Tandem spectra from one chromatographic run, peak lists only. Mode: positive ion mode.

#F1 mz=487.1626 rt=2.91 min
ms2 <- data.frame(moz = c(136.0525, 213.0761, 240.0845, 269.1600, 270.1629, 342.1003, 356.0963, 392.1376, 403.1561, 414.1494, 415.1442, 420.1460, 427.1560, 427.6592, 429.1531, 472.1579, 472.6591, 487.1616),
  intensity = c(9.5, 8.2, 19.1, 100.0, 10.9, 24.7, 9.6, 19.1, 14.3, 31.2, 10.0, 8.8, 38.6, 14.8, 9.9, 10.0, 8.1, 19.7))

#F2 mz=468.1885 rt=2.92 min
ms2 <- data.frame(moz = c(72.0509, 99.0279, 127.0252, 134.0215, 136.0522, 145.0373, 155.0590, 159.0551, 162.0344, 199.0535, 219.0585, 269.1572, 299.1279, 300.1290, 327.1245, 336.1561, 396.1469, 403.1577),
  intensity = c(9.7, 13.1, 9.6, 39.7, 100.0, 10.2, 17.3, 54.0, 33.3, 20.5, 19.2, 13.4, 35.9, 11.5, 14.6, 12.3, 17.2, 11.8))

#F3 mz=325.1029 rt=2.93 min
ms2 <- data.frame(moz = c(91.0259, 105.0434, 107.0220, 110.0460, 119.0249, 119.0617, 136.0521, 185.0398, 202.0533, 203.0618, 279.1968, 280.1916, 307.1360, 310.1013, 311.1063, 323.0770, 323.1351, 323.1731),
  intensity = c(36.6, 15.4, 25.8, 21.3, 20.5, 13.4, 100.0, 24.9, 19.2, 14.8, 16.9, 19.0, 26.1, 14.9, 31.8, 16.0, 45.4, 14.0))

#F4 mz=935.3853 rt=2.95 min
ms2 <- data.frame(moz = c(136.0519, 162.0332, 219.0594, 299.1281, 325.1052, 327.1246, 396.1485, 403.1629, 414.1559, 431.1541, 467.1858, 518.1871, 589.2291, 646.2491, 647.2520, 703.2730, 802.3393, 935.3834),
  intensity = c(34.8, 38.1, 59.4, 63.7, 31.2, 46.0, 43.0, 66.0, 28.4, 60.7, 31.2, 53.3, 39.0, 46.1, 33.8, 60.3, 45.3, 100.0))

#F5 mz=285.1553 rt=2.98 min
ms2 <- data.frame(moz = c(95.0584, 105.0428, 107.0222, 108.0193, 119.0597, 121.0752, 125.0354, 130.0414, 131.0589, 135.0197, 137.0012, 145.0788, 163.0174, 164.0198, 209.0273, 210.0310, 265.0945, 285.1540),
  intensity = c(3.9, 6.3, 6.4, 3.4, 3.9, 3.4, 5.1, 5.8, 4.5, 9.3, 4.0, 7.1, 42.9, 3.6, 100.0, 8.6, 4.9, 11.4))

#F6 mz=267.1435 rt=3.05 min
ms2 <- data.frame(moz = c(93.0421, 105.0447, 117.0457, 119.0604, 133.0766, 135.0575, 136.0383, 137.0018, 145.0761, 147.0945, 157.0785, 159.0944, 163.0923, 179.0501, 191.0516, 193.0317, 265.1262, 267.1433),
  intensity = c(10.4, 8.9, 9.8, 8.6, 16.3, 10.4, 9.3, 13.6, 9.5, 14.2, 9.1, 14.4, 9.4, 8.9, 9.7, 8.6, 9.4, 100.0))

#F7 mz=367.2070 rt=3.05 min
ms2 <- data.frame(moz = c(86.0673, 119.0245, 129.0782, 134.0364, 136.0521, 162.0340, 183.1305, 186.1049, 190.1037, 237.0710, 245.1145, 247.1288, 267.1676, 285.1799, 287.1786, 290.1382, 330.1333, 356.2573),
  intensity = c(31.8, 15.3, 63.6, 51.1, 100.0, 29.7, 17.8, 68.9, 34.5, 22.6, 18.4, 24.3, 23.6, 27.0, 26.9, 24.6, 24.5, 23.5))

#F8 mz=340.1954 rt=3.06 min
ms2 <- data.frame(moz = c(126.0000, 127.0080, 128.0089, 143.0043, 170.0543, 185.0788, 186.0838, 187.0746, 237.1256, 296.2037),
  intensity = c(21.3, 46.8, 3.6, 3.3, 3.4, 100.0, 11.8, 4.8, 14.6, 18.0))

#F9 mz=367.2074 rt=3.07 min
ms2 <- data.frame(moz = c(72.0503, 86.0676, 119.0241, 129.0785, 134.0366, 136.0522, 162.0344, 183.1303, 186.1040, 190.1039, 247.1301, 267.1677, 275.1268, 285.1797, 287.1791, 290.1370, 330.1346, 356.2562),
  intensity = c(17.7, 48.1, 16.9, 87.7, 63.3, 100.0, 39.7, 18.9, 76.3, 35.9, 28.8, 25.1, 21.6, 31.6, 18.4, 25.0, 21.7, 18.5))

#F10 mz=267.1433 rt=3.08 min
ms2 <- data.frame(moz = c(93.0416, 117.0448, 119.0597, 121.0402, 121.0786, 131.0610, 135.0579, 139.0535, 143.0613, 149.0756, 151.0525, 155.0656, 161.0738, 175.0912, 210.0617, 247.1697, 265.1309, 267.1422),
  intensity = c(20.1, 15.3, 15.4, 17.9, 11.3, 23.9, 12.7, 11.8, 15.4, 12.0, 21.0, 11.9, 16.0, 19.6, 24.1, 14.3, 16.5, 100.0))

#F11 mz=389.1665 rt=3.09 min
ms2 <- data.frame(moz = c(108.0178, 136.0159, 137.0197, 137.0491, 165.0451, 193.0422, 211.0547),
  intensity = c(33.2, 100.0, 4.9, 3.3, 9.7, 7.2, 27.8))

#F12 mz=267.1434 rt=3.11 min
ms2 <- data.frame(moz = c(79.0237, 91.0261, 93.0426, 105.0436, 107.0585, 119.0590, 121.0406, 131.0627, 145.0781, 147.0963, 149.0380, 157.0785, 159.0947, 193.0335, 209.0331, 227.0426, 245.0546, 267.1427),
  intensity = c(8.5, 8.5, 7.7, 14.0, 14.1, 10.7, 11.3, 12.8, 18.7, 7.9, 7.7, 9.2, 13.2, 9.3, 16.3, 14.0, 21.6, 100.0))

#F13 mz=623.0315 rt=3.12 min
ms2 <- data.frame(moz = c(331.9432, 351.9507, 353.9445, 393.9636, 413.9714, 415.9667, 432.6544, 455.9830, 457.9797, 475.9886, 477.9847, 540.0042, 541.0069, 558.0130, 623.0319),
  intensity = c(8.7, 6.4, 4.2, 16.7, 11.2, 12.1, 4.7, 12.4, 3.9, 17.0, 29.4, 80.6, 10.2, 23.6, 100.0))

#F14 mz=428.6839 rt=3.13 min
ms2 <- data.frame(moz = c(102.0280, 120.0553, 134.0365, 136.0526, 143.0585, 157.0395, 162.0337, 169.1125, 175.0511, 197.1101, 198.1138, 203.0484, 231.0978, 233.1121, 243.1200, 245.0627, 261.1111, 332.0987),
  intensity = c(12.2, 19.2, 11.7, 6.7, 6.2, 17.0, 40.6, 9.2, 24.8, 100.0, 10.6, 59.2, 6.4, 6.3, 8.7, 12.2, 6.3, 25.7))

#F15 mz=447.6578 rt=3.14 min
ms2 <- data.frame(moz = c(107.0221, 134.0366, 162.0343, 163.0378, 179.0628, 277.0681, 341.1054, 345.1882, 346.1960, 355.1201, 360.1197, 374.1118, 383.1161, 404.2682, 405.2714, 406.2764, 432.6534, 433.1498),
  intensity = c(17.0, 14.2, 100.0, 10.0, 28.1, 14.2, 13.0, 87.0, 18.1, 36.4, 11.1, 19.1, 51.6, 79.6, 19.1, 12.6, 27.5, 21.5))

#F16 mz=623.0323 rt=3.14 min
ms2 <- data.frame(moz = c(287.9335, 289.9319, 331.9445, 351.9507, 393.9627, 395.9582, 413.9720, 415.9659, 455.9800, 457.9748, 475.9884, 477.9847, 540.0037, 541.0071, 558.0135, 623.0312),
  intensity = c(3.7, 5.3, 9.3, 6.1, 15.5, 4.1, 10.8, 8.8, 15.0, 4.2, 18.3, 33.1, 79.5, 8.9, 25.6, 100.0))

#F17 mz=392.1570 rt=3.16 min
ms2 <- data.frame(moz = c(178.0116, 218.0338, 219.0393, 220.0485, 221.0220, 222.0060, 275.0740, 288.0666, 289.0879, 331.1240, 332.1277, 333.1343, 335.0958, 377.1326, 378.1360, 379.1317, 392.1556),
  intensity = c(3.3, 11.7, 3.3, 12.0, 4.0, 4.9, 3.6, 4.7, 12.4, 41.8, 9.2, 3.3, 4.6, 100.0, 20.9, 7.3, 29.4))

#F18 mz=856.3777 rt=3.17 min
ms2 <- data.frame(moz = c(162.0344, 203.0501, 261.1101, 279.0840, 307.0822, 332.0988, 333.1011, 436.1295, 437.1329, 474.2607, 474.7621, 493.2346, 583.2021, 640.2252, 641.2284, 739.2945, 740.2937, 856.3754),
  intensity = c(46.7, 37.0, 74.3, 30.4, 32.3, 60.5, 19.4, 98.3, 25.5, 39.2, 19.1, 23.3, 31.5, 100.0, 35.9, 56.0, 29.9, 27.5))

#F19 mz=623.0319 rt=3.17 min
ms2 <- data.frame(moz = c(162.0339, 289.9303, 331.9432, 351.9500, 393.9633, 398.2664, 413.9700, 415.9653, 455.9811, 457.9798, 474.2590, 475.9898, 477.9852, 478.9857, 540.0042, 541.0048, 558.0148, 623.0316),
  intensity = c(7.1, 4.7, 9.2, 6.4, 15.9, 3.6, 9.5, 9.8, 15.2, 4.1, 3.6, 16.8, 25.9, 4.0, 78.2, 7.3, 26.4, 100.0))

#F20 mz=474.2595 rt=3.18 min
ms2 <- data.frame(moz = c(72.0501, 84.0516, 86.0678, 129.0782, 134.0221, 155.0598, 157.0757, 162.0341, 186.1051, 190.1041, 219.0599, 247.1295, 275.1260, 299.1963, 380.2590, 393.7400, 398.2694, 403.2274),
  intensity = c(23.2, 20.7, 23.9, 90.1, 56.5, 36.8, 22.3, 100.0, 54.8, 25.7, 50.0, 19.6, 21.4, 23.3, 20.3, 29.9, 57.4, 20.6))

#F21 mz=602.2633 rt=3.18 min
ms2 <- data.frame(moz = c(120.0562, 139.0636, 157.0397, 162.0340, 167.0609, 175.0516, 187.0886, 188.0920, 203.0490, 233.1132, 244.1134, 259.0941, 261.1095, 291.1219, 309.1129, 332.0987, 333.1019, 479.1712),
  intensity = c(11.7, 40.9, 13.1, 76.7, 66.1, 21.4, 100.0, 12.0, 61.0, 13.3, 11.8, 21.1, 67.3, 12.7, 11.6, 78.6, 13.5, 12.2))

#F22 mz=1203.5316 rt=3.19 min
ms2 <- data.frame(moz = c(162.0342, 261.1093, 291.1218, 332.0981, 436.1288, 479.1722, 583.2031, 640.2253, 641.2302, 739.2957, 740.2997, 741.3005, 838.3685, 839.3688, 895.3877, 896.3898, 1185.5237, 1186.5234),
  intensity = c(9.7, 33.3, 20.0, 21.7, 13.2, 17.6, 14.1, 57.0, 19.2, 100.0, 36.5, 9.9, 51.4, 26.6, 36.9, 19.7, 18.2, 14.6))

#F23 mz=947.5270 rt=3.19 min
ms2 <- data.frame(moz = c(190.1037, 247.1316, 275.1277, 398.2694, 403.2273, 404.2249, 497.3427, 498.3466, 502.3008, 503.2986, 601.3754, 602.3699, 621.7399, 658.3926, 715.4384, 814.4893, 815.4909, 947.5277),
  intensity = c(6.8, 6.1, 13.9, 9.2, 31.0, 10.8, 13.2, 6.3, 38.1, 8.2, 28.6, 8.0, 7.4, 6.0, 7.1, 21.9, 12.0, 100.0))

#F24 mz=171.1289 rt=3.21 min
ms2 <- data.frame(moz = c(72.0138, 83.0564, 89.0424, 121.9921, 129.0465, 171.1289),
  intensity = c(100.0, 23.5, 9.6, 3.3, 3.2, 15.4))

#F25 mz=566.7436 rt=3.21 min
ms2 <- data.frame(moz = c(102.0283, 114.0295, 116.0452, 120.0557, 134.0363, 136.0522, 157.0385, 162.0342, 175.0512, 197.1106, 203.0485, 220.0802, 233.1130, 261.1095, 277.1058, 295.1762, 296.1797, 332.0990),
  intensity = c(6.5, 20.1, 10.3, 7.1, 6.9, 24.0, 9.7, 39.9, 12.4, 9.6, 35.4, 9.0, 8.8, 30.2, 34.0, 100.0, 15.1, 36.6))

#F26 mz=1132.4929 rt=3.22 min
ms2 <- data.frame(moz = c(162.0338, 220.0799, 261.1095, 332.0989, 436.1295, 479.1744, 583.2042, 640.2265, 641.2288, 711.3019, 739.2963, 740.2996, 838.3656, 839.3699, 895.3895, 896.3912, 1114.4825, 1115.4868),
  intensity = c(11.6, 14.0, 35.5, 21.8, 14.6, 18.2, 11.5, 64.7, 21.5, 10.2, 100.0, 39.0, 46.4, 21.8, 21.3, 11.8, 25.3, 16.1))

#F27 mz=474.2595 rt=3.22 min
ms2 <- data.frame(moz = c(86.0681, 129.0779, 134.0209, 155.0599, 162.0347, 186.1055, 205.1115, 219.0597, 293.1595, 295.1759, 296.1790, 393.7408, 394.2421, 398.2703, 471.2498, 472.2552, 472.3391, 474.2554),
  intensity = c(10.0, 25.4, 16.8, 9.3, 29.0, 17.3, 8.6, 8.5, 26.2, 100.0, 15.8, 9.4, 10.3, 13.3, 10.8, 15.0, 52.3, 15.5))

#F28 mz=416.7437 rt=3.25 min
ms2 <- data.frame(moz = c(86.0672, 118.0605, 129.0778, 134.0360, 155.0598, 162.0339, 175.0876, 186.1048, 190.1042, 219.0594, 247.1302, 267.1671, 275.1249, 287.1801, 290.1387, 398.2696, 403.2274, 414.2793),
  intensity = c(24.2, 20.1, 71.8, 34.3, 72.3, 100.0, 29.5, 51.6, 31.9, 21.6, 18.6, 20.5, 23.0, 18.7, 17.3, 41.8, 25.9, 24.0))

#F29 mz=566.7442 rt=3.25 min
ms2 <- data.frame(moz = c(114.0298, 120.0544, 136.0519, 157.0391, 162.0339, 175.0517, 197.1097, 203.0487, 233.1124, 244.0793, 261.1087, 277.1040, 293.1601, 295.1757, 296.1790, 297.1905, 309.1559, 332.0997),
  intensity = c(11.3, 7.5, 10.0, 6.3, 26.0, 6.9, 7.7, 18.2, 8.3, 5.0, 14.3, 12.4, 19.4, 100.0, 12.2, 29.3, 6.4, 17.5))

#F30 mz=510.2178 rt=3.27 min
ms2 <- data.frame(moz = c(113.0457, 120.0552, 136.0526, 157.0401, 162.0336, 165.0341, 175.0509, 182.0616, 197.1095, 203.0480, 261.1090, 332.0984, 405.2679, 406.2687, 464.3432, 465.3470, 466.3567, 508.3297),
  intensity = c(9.2, 13.5, 26.9, 8.2, 29.6, 26.4, 12.7, 45.1, 14.7, 45.7, 19.1, 36.6, 60.5, 17.7, 100.0, 29.3, 14.5, 10.8))

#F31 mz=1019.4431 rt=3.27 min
ms2 <- data.frame(moz = c(162.0341, 203.0489, 233.1134, 261.1091, 279.0881, 332.0982, 436.1296, 479.1698, 583.2045, 584.2072, 640.2238, 641.2266, 711.2994, 739.2958, 740.3005, 741.3068, 838.3677, 839.3683),
  intensity = c(13.3, 16.7, 10.0, 36.7, 9.8, 30.2, 23.5, 13.6, 24.5, 10.9, 96.9, 34.0, 14.4, 100.0, 30.3, 10.5, 32.1, 13.4))

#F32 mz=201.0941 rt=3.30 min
ms2 <- data.frame(moz = c(67.0226, 71.0185, 77.0083, 79.0239, 81.0404, 91.0264, 93.0418, 95.0210, 95.0579, 96.0613, 105.0184, 109.0751, 117.0433, 119.0613, 137.0716),
  intensity = c(12.0, 6.1, 4.0, 5.4, 6.0, 29.9, 30.1, 3.6, 100.0, 4.6, 4.6, 24.2, 4.0, 16.2, 10.3))

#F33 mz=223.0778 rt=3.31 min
ms2 <- data.frame(moz = c(93.0304, 95.0575, 105.0386, 106.0389, 107.0407, 107.0581, 109.0760, 119.0612, 121.0268, 134.0365, 135.0406, 136.0139, 149.0253, 164.0525, 177.0222, 178.0289, 192.0466, 196.0815),
  intensity = c(8.1, 9.7, 18.4, 44.6, 7.4, 12.9, 7.9, 10.9, 9.0, 38.6, 14.3, 11.1, 8.4, 16.2, 100.0, 12.8, 34.9, 11.7))

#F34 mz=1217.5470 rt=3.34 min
ms2 <- data.frame(moz = c(162.0339, 201.1057, 261.1094, 305.1377, 332.0989, 436.1296, 479.1734, 640.2257, 641.2285, 739.2964, 740.2993, 838.3664, 839.3694, 895.3885, 896.3922, 999.4175, 1199.5348, 1200.5386),
  intensity = c(10.6, 17.9, 31.4, 18.9, 20.0, 12.4, 17.1, 58.5, 18.8, 100.0, 41.0, 55.5, 26.7, 44.4, 22.8, 10.8, 18.4, 15.0))

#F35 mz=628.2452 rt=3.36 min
ms2 <- data.frame(moz = c(162.0345, 201.1051, 276.1176, 349.6541, 350.1539, 405.6660, 406.1687, 414.1775, 414.6798, 543.2129, 543.7136, 552.2202, 552.7196, 553.2203, 613.2380, 613.7413, 625.3809, 628.2463),
  intensity = c(35.3, 17.7, 14.2, 42.4, 17.5, 38.7, 18.3, 22.6, 12.3, 22.9, 20.3, 100.0, 63.3, 24.2, 31.4, 26.1, 15.4, 29.3))

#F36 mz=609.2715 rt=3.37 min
ms2 <- data.frame(moz = c(120.0556, 134.0364, 139.0635, 157.0395, 162.0338, 167.0607, 175.0517, 201.1054, 202.1092, 203.0485, 231.0968, 233.1131, 259.0941, 261.1085, 262.1118, 305.1385, 309.1120, 332.0986),
  intensity = c(13.1, 11.7, 43.8, 14.3, 69.7, 84.4, 24.6, 100.0, 12.9, 74.0, 13.1, 14.7, 21.1, 54.4, 11.0, 13.7, 12.0, 65.0))

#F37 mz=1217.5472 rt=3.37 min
ms2 <- data.frame(moz = c(201.1055, 259.0944, 261.1096, 305.1385, 332.0992, 436.1319, 479.1743, 640.2251, 641.2274, 711.3022, 739.2954, 740.3000, 838.3647, 839.3696, 895.3877, 896.3936, 999.4191, 1199.5394),
  intensity = c(15.1, 11.3, 31.6, 18.0, 22.1, 10.5, 16.1, 52.1, 24.4, 10.4, 100.0, 33.8, 49.3, 23.8, 35.1, 15.5, 11.3, 15.2))

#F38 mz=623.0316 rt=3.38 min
ms2 <- data.frame(moz = c(289.9300, 331.9436, 351.9518, 393.9627, 413.9695, 415.9655, 455.9863, 457.9781, 475.9898, 477.9855, 540.0042, 541.0057, 558.0145, 623.0320),
  intensity = c(4.2, 6.4, 6.3, 17.7, 10.7, 11.6, 13.0, 5.3, 17.1, 31.3, 88.5, 8.8, 26.6, 100.0))

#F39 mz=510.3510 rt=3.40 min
ms2 <- data.frame(moz = c(95.0327, 113.0451, 405.2703, 407.2841, 408.2876, 409.2900, 466.3594, 467.3630, 468.3666),
  intensity = c(14.2, 37.6, 3.5, 100.0, 29.9, 4.2, 100.0, 32.3, 4.9))

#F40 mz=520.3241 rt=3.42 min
ms2 <- data.frame(moz = c(161.0387, 173.0393, 178.0666, 187.0200, 189.0365, 204.0843, 205.0887, 271.1191, 304.1801, 316.1797, 325.1338, 334.1913, 358.1935, 404.2010, 405.2032, 505.3005, 506.3029, 520.3241),
  intensity = c(2.7, 1.9, 2.0, 1.9, 1.5, 26.1, 3.3, 1.6, 3.3, 3.7, 1.6, 4.2, 1.7, 7.3, 1.9, 5.4, 1.8, 100.0))

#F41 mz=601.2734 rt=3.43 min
ms2 <- data.frame(moz = c(102.0277, 120.0561, 136.0522, 157.0385, 162.0343, 175.0513, 201.1054, 202.1088, 203.0487, 233.1129, 245.0630, 261.1100, 262.1122, 332.0983, 333.1009, 360.1827, 364.1770, 479.1731),
  intensity = c(5.7, 6.4, 18.9, 6.2, 18.0, 10.3, 100.0, 10.9, 30.4, 7.4, 5.2, 32.5, 4.4, 35.4, 5.3, 7.2, 10.8, 4.8))

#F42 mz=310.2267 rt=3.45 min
ms2 <- data.frame(moz = c(138.1045, 139.1092, 150.1058, 264.1816, 264.2181, 274.2038, 282.2305, 292.2152, 293.2180, 310.2266),
  intensity = c(26.4, 3.1, 3.5, 4.6, 7.7, 4.8, 3.8, 100.0, 15.9, 60.1))

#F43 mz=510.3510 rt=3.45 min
ms2 <- data.frame(moz = c(95.0327, 113.0452, 267.1567, 389.2732, 405.2684, 407.2842, 408.2873, 409.2898, 464.3441, 466.3587, 467.3630),
  intensity = c(17.3, 36.7, 3.1, 3.1, 6.9, 100.0, 25.4, 3.6, 4.4, 86.3, 28.2))

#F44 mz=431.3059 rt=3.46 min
ms2 <- data.frame(moz = c(86.0316, 128.0464, 139.0885, 145.0748, 146.0781, 155.0849, 173.0980, 198.1305, 216.1427, 225.0414, 227.1601, 243.0526, 293.1984, 299.1835, 311.2108, 317.1979, 414.2771, 431.3041),
  intensity = c(35.7, 53.7, 15.2, 100.0, 7.1, 12.4, 7.1, 19.9, 9.3, 7.0, 4.6, 15.3, 22.2, 13.0, 6.1, 10.2, 4.9, 17.8))

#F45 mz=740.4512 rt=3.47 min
ms2 <- data.frame(moz = c(95.0328, 154.1120, 593.3940, 594.3989, 637.3842, 638.3891, 652.4698, 653.4729, 654.4689, 696.4598, 697.4632, 698.4604, 699.4554, 740.4504),
  intensity = c(3.1, 7.4, 15.0, 6.1, 15.8, 7.4, 61.6, 30.0, 8.0, 100.0, 50.1, 14.1, 3.2, 22.8))

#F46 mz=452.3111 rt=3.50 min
ms2 <- data.frame(moz = c(150.0689, 420.2838, 450.2952, 452.3112),
  intensity = c(0.6, 0.6, 10.7, 100.0))

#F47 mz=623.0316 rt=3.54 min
ms2 <- data.frame(moz = c(203.1631, 221.1737, 269.9222, 289.9320, 331.9442, 351.9507, 353.9464, 393.9651, 413.9711, 415.9658, 455.9815, 457.9767, 475.9911, 477.9861, 540.0042, 541.0068, 558.0151, 623.0310),
  intensity = c(8.2, 5.1, 4.5, 4.6, 6.6, 5.5, 4.1, 15.9, 11.6, 9.0, 17.2, 4.4, 16.1, 33.5, 82.0, 11.0, 27.3, 100.0))

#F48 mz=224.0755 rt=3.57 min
ms2 <- data.frame(moz = c(93.0302, 104.0232, 121.0271, 132.0207, 133.0258, 134.0356, 149.0250, 150.0299, 160.0181, 164.0501, 165.0558, 192.0468, 193.0505, 224.0753),
  intensity = c(3.2, 4.7, 21.7, 23.3, 3.0, 3.6, 93.7, 8.2, 53.8, 89.3, 12.0, 100.0, 7.5, 89.0))

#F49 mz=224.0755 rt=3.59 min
ms2 <- data.frame(moz = c(104.0231, 106.0440, 107.0586, 108.0608, 121.0272, 127.0078, 132.0209, 134.0362, 136.0147, 149.0246, 150.0293, 160.0179, 164.0493, 165.0555, 185.0767, 192.0467, 193.0504, 224.0753),
  intensity = c(5.1, 4.3, 4.1, 4.9, 24.2, 3.5, 22.7, 4.9, 3.5, 100.0, 10.1, 51.5, 78.2, 7.0, 3.7, 83.8, 6.0, 92.6))

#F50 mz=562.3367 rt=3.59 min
ms2 <- data.frame(moz = c(157.0798, 245.1755, 255.1603, 279.1819, 305.1265, 307.1765, 309.2097, 310.2159, 327.2224, 408.2829, 426.2929, 427.2986, 428.3013, 444.3046, 445.3080, 496.3360, 559.3177, 560.3431),
  intensity = c(15.4, 24.6, 18.8, 25.6, 14.0, 11.6, 75.1, 24.0, 31.9, 45.5, 86.1, 27.8, 11.5, 100.0, 34.0, 11.1, 25.0, 27.2))

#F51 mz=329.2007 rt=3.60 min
ms2 <- data.frame(moz = c(95.0576, 107.0222, 119.0601, 121.0766, 123.0192, 128.1198, 130.0987, 131.1019, 133.0774, 139.0888, 161.0374, 163.0544, 164.0582, 175.0555, 187.0558, 189.0717, 241.1053, 243.1215),
  intensity = c(20.2, 8.9, 5.9, 9.5, 61.0, 6.2, 100.0, 11.6, 5.4, 6.0, 11.2, 63.3, 5.5, 12.1, 8.4, 6.7, 6.5, 12.7))

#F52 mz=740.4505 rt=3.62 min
ms2 <- data.frame(moz = c(593.3960, 594.4000, 637.3865, 638.3867, 652.4694, 653.4733, 654.4761, 656.4131, 694.4467, 696.4603, 697.4637, 698.4683, 700.4031, 740.4498),
  intensity = c(13.4, 5.2, 11.3, 5.6, 65.7, 29.1, 8.6, 3.5, 3.2, 100.0, 49.9, 12.0, 3.6, 23.8))

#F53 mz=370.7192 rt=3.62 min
ms2 <- data.frame(moz = c(95.0324, 107.0594, 109.0757, 119.0611, 121.0769, 133.0770, 143.0620, 145.0783, 147.0955, 154.1120, 159.0962, 171.0958, 173.1126, 180.1307, 187.1284, 198.1056, 205.1150, 264.1935),
  intensity = c(83.2, 49.3, 47.4, 71.0, 50.9, 63.5, 48.8, 67.5, 77.4, 80.8, 43.8, 52.4, 45.8, 55.0, 64.6, 100.0, 44.2, 83.6))

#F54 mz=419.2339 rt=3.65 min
ms2 <- data.frame(moz = c(95.0602, 109.0737, 119.0609, 121.0767, 135.0576, 145.0802, 147.0947, 159.0943, 182.1345, 194.1099, 198.1295, 199.1324, 200.1461, 201.1500, 335.2086, 357.1950, 417.2163, 419.2350),
  intensity = c(6.9, 8.0, 7.6, 11.8, 6.9, 9.3, 9.8, 12.0, 11.8, 6.4, 17.5, 7.4, 32.6, 10.2, 8.4, 9.0, 21.7, 100.0))

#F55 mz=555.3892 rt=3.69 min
ms2 <- data.frame(moz = c(70.0342, 71.0372, 112.0612, 113.0639, 496.3407, 512.3509, 538.3615, 553.3657, 555.3881),
  intensity = c(50.2, 3.6, 100.0, 7.0, 10.4, 3.5, 7.0, 4.4, 73.2))

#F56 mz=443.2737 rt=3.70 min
ms2 <- data.frame(moz = c(109.0744, 119.0598, 133.0775, 135.0926, 136.0385, 145.0784, 147.0939, 157.0799, 159.0960, 185.1135, 187.1282, 209.1137, 223.1318, 229.1791, 311.2248, 425.2615, 427.2775, 443.2761),
  intensity = c(61.6, 66.3, 77.6, 49.7, 53.2, 81.0, 48.9, 71.7, 100.0, 75.0, 72.9, 48.9, 50.2, 65.8, 62.1, 53.4, 53.0, 71.8))

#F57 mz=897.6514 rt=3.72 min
ms2 <- data.frame(moz = c(175.1284, 189.1455, 203.1625, 229.1795, 247.1923, 295.2310, 296.2350, 313.2419, 367.2921, 385.3033, 395.2881, 396.2911, 413.2987, 414.3020, 415.3042, 431.3099, 432.3137, 445.2526),
  intensity = c(6.0, 5.0, 6.3, 4.7, 10.0, 21.9, 5.9, 16.7, 5.6, 6.2, 23.3, 6.2, 100.0, 30.4, 4.7, 80.5, 24.0, 5.5))

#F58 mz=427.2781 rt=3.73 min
ms2 <- data.frame(moz = c(119.0606, 133.0776, 145.0787, 147.0946, 157.0797, 159.0949, 171.0964, 173.1125, 179.0868, 183.0976, 185.1132, 221.1149, 223.1310, 295.2300, 309.2102, 391.2549, 409.2666, 427.2768),
  intensity = c(67.6, 74.4, 67.3, 56.6, 72.9, 87.5, 61.9, 94.1, 100.0, 66.6, 58.3, 48.0, 58.0, 48.3, 51.2, 49.1, 73.4, 82.9))

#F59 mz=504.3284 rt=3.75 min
ms2 <- data.frame(moz = c(133.0772, 145.0782, 159.0954, 178.0678, 187.0561, 193.0921, 199.1302, 216.0855, 273.1587, 274.1674, 275.1701, 291.1982, 309.2101, 409.2668, 427.2781, 432.2327, 502.3127, 504.3282),
  intensity = c(3.1, 4.2, 3.2, 3.8, 4.1, 4.1, 5.4, 3.1, 3.5, 69.6, 13.9, 3.2, 6.1, 3.5, 3.2, 3.6, 8.2, 100.0))

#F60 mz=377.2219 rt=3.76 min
ms2 <- data.frame(moz = c(105.0439, 109.0407, 123.0179, 133.0772, 135.0594, 135.0945, 136.0532, 137.0029, 145.0789, 159.0941, 161.1117, 163.0553, 275.1850, 315.2168, 359.2121, 361.2353, 375.2065, 377.2215),
  intensity = c(9.9, 5.7, 5.8, 9.0, 7.4, 10.8, 5.5, 5.3, 5.3, 8.3, 5.5, 17.0, 11.4, 16.7, 19.0, 6.0, 27.6, 100.0))

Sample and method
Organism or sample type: Fomitopsis maunceae
Acquired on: impact HD
Material: mushroom fruiting body tissue
Setting: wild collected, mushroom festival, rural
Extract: methanol
Dataset: Mount Pisgah Mushrooms 2019 Samples
Accession: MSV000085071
